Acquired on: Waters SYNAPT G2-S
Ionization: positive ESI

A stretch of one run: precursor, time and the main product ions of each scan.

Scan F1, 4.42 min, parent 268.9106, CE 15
strong (>30%): 153.021 191.039 194.082 209.050 209.871 210.868 211.879 234.978
medium (5-30%): 191.034 192.999

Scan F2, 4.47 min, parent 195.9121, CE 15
strong (>30%): 70.951 92.099 96.957 109.980 123.998 128.984 139.994 140.959 164.997 173.953

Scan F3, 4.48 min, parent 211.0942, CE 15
strong (>30%): 96.962 110.955 126.971 128.989 150.902 150.907 151.039 151.905 151.911 152.914

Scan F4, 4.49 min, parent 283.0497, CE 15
strong (>30%): 109.980 113.977 120.973 127.991 133.981 141.970 155.988 156.981 168.992 209.873

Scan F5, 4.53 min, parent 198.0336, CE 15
strong (>30%): 97.969 97.991 109.982 113.962 117.936 130.977 138.964 153.054 156.042 173.913

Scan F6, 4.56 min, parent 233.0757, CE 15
strong (>30%): 132.903 133.913
medium (5-30%): 133.907 149.906 150.910 150.916 151.913 167.918 167.944 168.926

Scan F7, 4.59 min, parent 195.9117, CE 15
strong (>30%): 72.937 79.035 95.927 113.965 133.922 139.012 143.997 156.962 183.175 184.215

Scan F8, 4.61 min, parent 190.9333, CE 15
strong (>30%): 98.967 132.903 145.905 150.914

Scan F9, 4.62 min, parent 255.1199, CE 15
strong (>30%): 72.935 132.905 140.918 165.885 171.850 174.865 195.915 198.932 200.927 203.904

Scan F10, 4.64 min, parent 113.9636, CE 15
strong (>30%): 78.932 78.992 95.914 96.890 103.034
medium (5-30%): 59.083 62.091 90.983 110.149

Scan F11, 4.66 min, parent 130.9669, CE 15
strong (>30%): 98.964

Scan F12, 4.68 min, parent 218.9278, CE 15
strong (>30%): 92.053 118.919 119.074 120.953 133.912 138.965 151.923 159.958 192.946 204.087

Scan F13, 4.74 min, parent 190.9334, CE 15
strong (>30%): 77.037 107.049 135.040 150.914
medium (5-30%): 93.000 107.134 107.960 115.002 132.906 174.972

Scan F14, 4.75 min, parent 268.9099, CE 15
strong (>30%): 98.974 116.930 142.963 150.913 192.869 198.927 209.890 226.871 234.863 246.907

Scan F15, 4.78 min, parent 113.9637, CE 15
strong (>30%): 64.948 74.951 81.106 82.905 100.068 107.965

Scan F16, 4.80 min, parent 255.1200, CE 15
strong (>30%): 132.901 140.074 146.941 148.924 151.113 151.922 156.890 174.047 193.057 195.919

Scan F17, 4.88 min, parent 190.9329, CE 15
strong (>30%): 107.050 113.951 123.040 130.907 130.970 132.903 132.907 149.903 151.050 159.116

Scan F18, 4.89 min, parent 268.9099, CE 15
strong (>30%): 148.921 150.915 153.864 155.862 156.887 180.920 191.058 204.831 210.879
medium (5-30%): 132.904

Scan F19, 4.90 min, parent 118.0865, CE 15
strong (>30%): 96.208

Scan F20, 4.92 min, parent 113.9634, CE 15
strong (>30%): 66.087 88.967 91.036 96.097 97.098 105.020

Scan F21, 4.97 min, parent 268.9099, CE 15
strong (>30%): 74.979 127.878 132.904 144.982 145.145 169.913 181.175 195.897 205.943 252.003

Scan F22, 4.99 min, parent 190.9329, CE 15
strong (>30%): 107.048 107.052 118.922 132.905 133.905 135.043 136.045 150.913 168.925
medium (5-30%): 113.016

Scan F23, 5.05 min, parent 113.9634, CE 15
strong (>30%): 75.894 97.992 99.949 103.091

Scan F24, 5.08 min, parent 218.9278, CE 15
strong (>30%): 92.050 108.079 114.973 131.089 136.928 138.964 163.907 176.098 196.899 204.078

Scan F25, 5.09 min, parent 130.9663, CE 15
strong (>30%): 117.962

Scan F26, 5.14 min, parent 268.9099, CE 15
strong (>30%): 71.022 132.902 151.926 163.867 192.874 210.871 210.879 210.884 211.885 266.753

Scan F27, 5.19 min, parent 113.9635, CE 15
strong (>30%): 50.043 52.023 53.913 66.923 71.047 73.003 88.942 93.046 102.930 113.965

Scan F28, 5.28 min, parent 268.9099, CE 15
strong (>30%): 87.906 113.967 149.920 166.951 171.860 178.875 180.919 208.851 210.871 226.066

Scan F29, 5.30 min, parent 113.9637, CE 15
strong (>30%): 51.896 66.934 75.061 85.927 90.898 103.007 103.877

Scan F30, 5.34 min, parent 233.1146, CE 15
strong (>30%): 132.905 133.912 149.909 150.913
medium (5-30%): 149.903 151.922 167.920 168.924 177.901 185.932

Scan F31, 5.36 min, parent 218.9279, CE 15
strong (>30%): 102.926 108.134 111.894 122.972 130.907 131.917 136.931 205.078
medium (5-30%): 133.911 151.924

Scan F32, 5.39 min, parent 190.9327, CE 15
strong (>30%): 100.997 107.049 132.906 132.965 135.045 150.920 151.058 152.908 179.939 184.886

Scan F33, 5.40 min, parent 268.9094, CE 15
strong (>30%): 155.864 157.886 158.888 171.857 185.884 192.872 208.904 210.887 228.891 250.869

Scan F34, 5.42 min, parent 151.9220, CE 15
strong (>30%): 85.351 113.963 147.160

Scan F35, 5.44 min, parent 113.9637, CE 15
strong (>30%): 56.757 58.480 65.170 71.106 78.297 81.912 98.537 99.596 107.874 112.350

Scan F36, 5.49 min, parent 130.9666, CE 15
strong (>30%): 93.015 115.964 126.467

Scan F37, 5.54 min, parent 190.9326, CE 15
strong (>30%): 97.065 107.048 122.968 132.906 135.043 168.925
medium (5-30%): 134.901 141.955 144.900

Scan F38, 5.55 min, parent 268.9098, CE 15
strong (>30%): 112.901 132.925 140.874 160.084 172.862 190.877 198.931 207.049 212.876 226.867

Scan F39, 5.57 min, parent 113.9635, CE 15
strong (>30%): 59.039 68.033 69.966 78.086 89.036 95.924 96.135

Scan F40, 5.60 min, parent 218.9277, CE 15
strong (>30%): 131.076 132.155 138.963 139.053 161.108 178.073 180.987 181.911 203.074 204.075

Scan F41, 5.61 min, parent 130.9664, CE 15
strong (>30%): 83.274 115.054

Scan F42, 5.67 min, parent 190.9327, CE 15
strong (>30%): 77.039 107.048 115.131 135.040 171.924 175.059 175.074

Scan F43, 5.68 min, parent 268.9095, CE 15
strong (>30%): 73.938 134.963 148.923 156.889 157.890 171.856 173.872 211.882 224.805 257.167

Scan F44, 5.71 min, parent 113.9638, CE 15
strong (>30%): 61.027 74.000 91.073 97.993

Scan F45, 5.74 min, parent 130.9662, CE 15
strong (>30%): 74.937 101.037 110.294 126.960

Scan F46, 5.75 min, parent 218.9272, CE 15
strong (>30%): 82.029 97.131 109.012 132.906 133.913 138.966 143.070 165.804 177.048 216.084

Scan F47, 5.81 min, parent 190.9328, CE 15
strong (>30%): 107.048 117.056 121.137 121.950 123.090 130.066 135.045 150.918 175.101

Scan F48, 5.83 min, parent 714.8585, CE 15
strong (>30%): 86.099 191.154 418.702 488.266 503.779 564.766 591.771 635.592 680.710 700.644

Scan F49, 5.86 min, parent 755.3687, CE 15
strong (>30%): 184.072 221.077 301.702 352.359 407.800 587.293 597.600 717.236 718.005 751.362

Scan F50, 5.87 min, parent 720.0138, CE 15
strong (>30%): 112.086 267.769 461.961 562.787 626.641 645.275 662.433 667.344 670.625 716.519

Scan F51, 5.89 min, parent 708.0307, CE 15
strong (>30%): 157.060 302.109 374.383 514.290 526.442 566.665 615.299 630.813 635.617 694.083

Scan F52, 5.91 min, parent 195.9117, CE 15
strong (>30%): 64.011 79.958 119.993 145.960 150.029 159.811 172.133 174.938 179.833 182.098

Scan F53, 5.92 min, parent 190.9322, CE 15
strong (>30%): 91.956 107.049 113.962 122.972 131.086 132.907 135.045 149.906 150.915 166.051

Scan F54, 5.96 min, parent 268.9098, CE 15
strong (>30%): 51.045 152.899 154.080 155.048 166.937 168.140 182.935 197.921 209.942 211.918

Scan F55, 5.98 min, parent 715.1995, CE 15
strong (>30%): 400.888 457.191 623.332 681.508 700.617 709.209 710.853 711.710 715.194 715.206

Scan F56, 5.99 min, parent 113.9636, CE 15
strong (>30%): 101.896

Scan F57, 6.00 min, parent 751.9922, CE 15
strong (>30%): 99.877 204.131 221.126 322.126 373.727 464.753 638.441 658.786 733.287 749.873

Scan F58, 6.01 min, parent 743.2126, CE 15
strong (>30%): 110.073 120.081 377.190 506.239 574.803 618.589 619.651 644.613 678.365 680.829

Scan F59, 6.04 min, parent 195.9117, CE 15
strong (>30%): 60.930 65.068 65.071 97.863 101.020 102.993 147.830 149.052 171.884 186.795

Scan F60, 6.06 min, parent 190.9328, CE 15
strong (>30%): 79.053 135.043 150.912 189.069
medium (5-30%): 110.978 151.057 153.022

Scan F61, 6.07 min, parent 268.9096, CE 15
strong (>30%): 129.132 139.867 149.901 150.918 164.924 165.064 202.110 227.086 228.146 238.128

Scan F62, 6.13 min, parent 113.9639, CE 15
strong (>30%): 52.220

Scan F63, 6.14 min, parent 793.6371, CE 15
strong (>30%): 110.071 611.933 634.708 642.178 693.043 726.863 732.231 751.799 790.515 791.859

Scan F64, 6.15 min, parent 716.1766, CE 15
strong (>30%): 144.073 339.687 396.774 428.151 551.754 677.338 697.360 702.473 703.582 711.481

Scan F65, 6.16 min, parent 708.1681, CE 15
strong (>30%): 120.082 454.197 544.177 642.660 655.547
medium (5-30%): 341.217 371.674 395.882 398.204 674.861

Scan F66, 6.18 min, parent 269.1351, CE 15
strong (>30%): 57.088 70.050 72.935 83.010 96.948 100.140 144.949 209.051 219.116 269.137

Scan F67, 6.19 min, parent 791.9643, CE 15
strong (>30%): 86.097 110.070 420.718 693.065 746.215 785.353 786.316 788.747 790.195 791.966

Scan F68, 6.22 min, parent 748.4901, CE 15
strong (>30%): 120.083 136.076
medium (5-30%): 84.044 84.081 110.071 129.105 647.496 654.825 669.614 728.654

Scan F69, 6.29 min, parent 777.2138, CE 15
strong (>30%): 110.073 129.102 136.075 184.073 648.336 691.777 709.874 737.238 738.540 764.953

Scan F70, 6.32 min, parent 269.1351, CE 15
strong (>30%): 53.930 68.893 71.975 73.039 74.969 78.069 87.077 116.041 185.100 190.091

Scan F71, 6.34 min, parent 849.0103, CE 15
strong (>30%): 120.081 725.438 791.806 793.153 807.011 816.504 841.060 841.297 845.954 847.373

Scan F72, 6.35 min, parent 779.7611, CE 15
strong (>30%): 184.072
medium (5-30%): 124.998 154.065 599.496 723.482 751.014 758.806 760.188 774.287 774.838

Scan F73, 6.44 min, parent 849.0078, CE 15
strong (>30%): 110.073 120.081 129.103 136.076 577.518 580.250 728.607 770.902 806.026 813.015

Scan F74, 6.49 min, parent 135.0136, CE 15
strong (>30%): 108.003 109.010 135.014
medium (5-30%): 92.980 102.905

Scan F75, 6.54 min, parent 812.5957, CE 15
strong (>30%): 184.073
medium (5-30%): 86.096 185.077
weak (<5%): 125.001 213.088 374.436 677.333 766.653 767.048 812.599

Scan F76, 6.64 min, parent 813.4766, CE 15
strong (>30%): 184.073
medium (5-30%): 86.096 144.983 186.079 731.526 739.792
weak (<5%): 60.059 125.000 185.077 803.377

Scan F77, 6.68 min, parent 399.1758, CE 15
strong (>30%): 162.948 238.063 289.314 297.195 321.206 321.216 399.173
medium (5-30%): 224.166 264.263 319.194

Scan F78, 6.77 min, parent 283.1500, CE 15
strong (>30%): 110.940 137.084 155.860 156.071 168.068 184.055 203.176 209.877 213.888 265.095

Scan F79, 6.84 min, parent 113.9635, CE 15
strong (>30%): 97.290

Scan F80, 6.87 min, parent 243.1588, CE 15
strong (>30%): 111.084 117.002 119.016 182.810 184.076 193.121 199.111 204.115 214.157 222.884

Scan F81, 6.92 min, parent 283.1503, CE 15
strong (>30%): 135.080 152.064 160.884 187.869 190.874 198.033 209.870 209.876 219.887 237.100

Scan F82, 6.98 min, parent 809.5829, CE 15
strong (>30%): 184.073
medium (5-30%): 86.097 125.001 185.076 625.512 749.506 809.585
weak (<5%): 146.980 330.305 732.178

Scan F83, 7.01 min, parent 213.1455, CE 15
strong (>30%): 58.903 85.944 96.964 107.084 118.064 131.922 160.939 162.032 172.087 185.134

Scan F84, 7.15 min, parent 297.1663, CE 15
strong (>30%): 74.038 79.990 84.920 117.970 119.084 159.914 194.088 198.218 258.240 282.178

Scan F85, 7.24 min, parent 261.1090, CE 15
strong (>30%): 84.959 112.992 119.953 130.067 133.912 137.057 151.919 151.923 160.048 164.873

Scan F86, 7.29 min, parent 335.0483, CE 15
strong (>30%): 93.059 126.121 146.082 167.995 188.062 197.131 251.174 263.180 319.363 335.048

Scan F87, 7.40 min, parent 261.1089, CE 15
strong (>30%): 132.900 151.921 158.107 160.024 162.132
medium (5-30%): 86.891 130.910 133.099 134.919 151.867

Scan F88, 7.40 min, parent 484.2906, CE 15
strong (>30%): 484.288
medium (5-30%): 174.143 429.217 433.264 453.253
weak (<5%): 169.083 241.138 284.257 319.789 331.143

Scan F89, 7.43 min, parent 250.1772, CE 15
strong (>30%): 126.077 132.906 149.906 190.932
medium (5-30%): 72.092 74.952 157.095 171.157 190.936 221.015

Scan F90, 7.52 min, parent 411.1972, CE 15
strong (>30%): 67.054 117.982 145.965 184.072 319.188 319.196 320.196 371.259 375.211 411.199

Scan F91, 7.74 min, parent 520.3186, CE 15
strong (>30%): 520.320
medium (5-30%): 319.936
weak (<5%): 346.194 399.219 424.224 493.339 501.924 504.192 511.928 513.870

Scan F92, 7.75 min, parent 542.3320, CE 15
strong (>30%): 542.330
medium (5-30%): 520.641 521.305
weak (<5%): 88.021 127.006 177.116 184.074 239.096 273.259 514.042

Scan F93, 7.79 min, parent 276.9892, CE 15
strong (>30%): 88.023 128.063 151.923 167.032 171.036 202.052
medium (5-30%): 118.073 149.022 173.049 227.042

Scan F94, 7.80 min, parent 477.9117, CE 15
strong (>30%): 125.062 145.100 163.015 225.154 298.891 336.201 359.153 406.253 414.971 419.255

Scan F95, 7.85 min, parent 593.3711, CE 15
strong (>30%): 593.368
weak (<5%): 89.061 162.950 379.281 420.224 448.868 535.322 540.183 569.340 569.996

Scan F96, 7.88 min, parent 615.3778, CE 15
strong (>30%): 615.375
medium (5-30%): 504.617 557.167
weak (<5%): 222.017 305.125 350.401 448.261 545.146 550.714 557.153

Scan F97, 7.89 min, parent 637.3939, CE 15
strong (>30%): 637.391
weak (<5%): 112.079 389.218 395.224 542.906 551.323 616.704 618.380 629.148 629.881

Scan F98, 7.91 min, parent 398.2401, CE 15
strong (>30%): 398.240
weak (<5%): 398.323

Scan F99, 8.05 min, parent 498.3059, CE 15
strong (>30%): 498.305
weak (<5%): 61.931 65.050 139.067 191.819 203.112 308.785 329.846 460.456 496.670

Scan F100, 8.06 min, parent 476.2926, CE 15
strong (>30%): 476.293
weak (<5%): 128.984 163.013 171.116 173.029 179.113 343.193 365.132 386.247 409.168

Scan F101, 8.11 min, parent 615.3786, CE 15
strong (>30%): 615.379
weak (<5%): 448.258

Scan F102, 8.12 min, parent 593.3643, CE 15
strong (>30%): 593.365
weak (<5%): 89.060

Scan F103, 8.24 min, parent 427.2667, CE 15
strong (>30%): 104.986 135.116 146.039 171.114 221.070 331.314 348.159 379.162 386.073 411.242

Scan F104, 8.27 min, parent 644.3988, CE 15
strong (>30%): 644.399
weak (<5%): 622.712

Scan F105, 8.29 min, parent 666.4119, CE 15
strong (>30%): 666.412
weak (<5%): 647.062

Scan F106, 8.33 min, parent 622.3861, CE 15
strong (>30%): 622.387
medium (5-30%): 621.415 622.420 622.708
weak (<5%): 621.385 622.635

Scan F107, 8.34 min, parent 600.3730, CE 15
strong (>30%): 600.374
weak (<5%): 578.684

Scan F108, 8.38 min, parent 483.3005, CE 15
strong (>30%): 483.301
weak (<5%): 142.085 374.722 403.235 451.344 460.283 465.996 475.093 476.299 477.193

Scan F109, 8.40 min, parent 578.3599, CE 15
strong (>30%): 578.360
medium (5-30%): 577.389 578.394 578.682

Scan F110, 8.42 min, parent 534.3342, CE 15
strong (>30%): 534.334
weak (<5%): 475.240

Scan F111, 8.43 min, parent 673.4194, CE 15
strong (>30%): 673.421

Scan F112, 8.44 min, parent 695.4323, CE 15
strong (>30%): 695.433
weak (<5%): 694.935 695.380 695.753 695.768

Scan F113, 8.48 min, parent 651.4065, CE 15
strong (>30%): 651.406
weak (<5%): 651.737

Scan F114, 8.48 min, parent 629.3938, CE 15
strong (>30%): 629.394

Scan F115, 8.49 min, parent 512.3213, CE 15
strong (>30%): 512.321
weak (<5%): 311.254 457.230

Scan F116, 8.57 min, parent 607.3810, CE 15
strong (>30%): 607.381
weak (<5%): 104.107

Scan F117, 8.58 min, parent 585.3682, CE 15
strong (>30%): 585.369

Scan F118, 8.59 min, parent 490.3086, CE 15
strong (>30%): 490.309
weak (<5%): 104.108 184.073 184.081 436.934 441.212 488.665
